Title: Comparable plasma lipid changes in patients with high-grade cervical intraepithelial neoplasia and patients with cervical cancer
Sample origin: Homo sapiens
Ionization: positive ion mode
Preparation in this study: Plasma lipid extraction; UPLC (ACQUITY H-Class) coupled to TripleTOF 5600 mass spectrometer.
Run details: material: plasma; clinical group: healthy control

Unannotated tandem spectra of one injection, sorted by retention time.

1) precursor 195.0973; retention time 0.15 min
>15%: 89.0602; 135.1232; 163.0376; 163.0719; 195.0996; 55.0552; 88.1107; 133.0878; 134.9409; 135.0591; 136.0444; 150.9261

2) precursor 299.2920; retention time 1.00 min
<15%: 57.0736
>15%: 299.2904; 281.2460

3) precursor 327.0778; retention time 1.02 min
<15%: 98.9863; 250.9863
>15%: 327.0778; 174.9912; 250.9952; 250.9997; 251.0042

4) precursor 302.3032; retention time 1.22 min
>15%: 302.2998; 302.3072; 88.1212; 163.0753; 241.9877; 260.9594; 285.1862

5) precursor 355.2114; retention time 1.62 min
>15%: 355.2144; 59.0676; 254.1482

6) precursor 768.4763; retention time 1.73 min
>15%: 688.5249; 768.4711; 688.5101; 768.4867; 688.4990; 688.5472; 688.4916

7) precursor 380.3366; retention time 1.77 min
<15%: 298.9460; 362.1902; 363.7272
>15%: 363.3150; 363.3042; 363.3231; 380.3334; 363.2989; 363.3312; 102.1245

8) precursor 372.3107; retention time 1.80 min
<15%: 275.2598; 107.0703; 292.2802; 355.1022; 355.2141; 355.3286
>15%: 372.3055; 372.3137

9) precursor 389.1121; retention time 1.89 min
>15%: 223.0642; 297.0799; 297.0751; 297.0872; 389.1070; 223.0600; 389.1126; 281.0588; 149.0500; 297.0702; 167.0540; 223.0726; 281.0470; 371.0988

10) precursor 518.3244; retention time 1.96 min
<15%: 516.7252; 59.0642; 73.9337; 438.3733; 454.3486; 455.9522; 474.8983
>15%: 518.3259

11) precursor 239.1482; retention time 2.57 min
<15%: 80.9494; 84.0847; 127.0534; 133.0778; 197.0857; 197.1214
>15%: 239.1497; 89.0627; 133.0859; 133.0827; 197.0976

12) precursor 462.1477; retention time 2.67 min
<15%: 284.3251; 284.3418; 402.1858; 429.0683
>15%: 462.1507; 445.1250; 462.1416; 445.1190; 445.1101; 429.0887; 429.1005; 341.0059
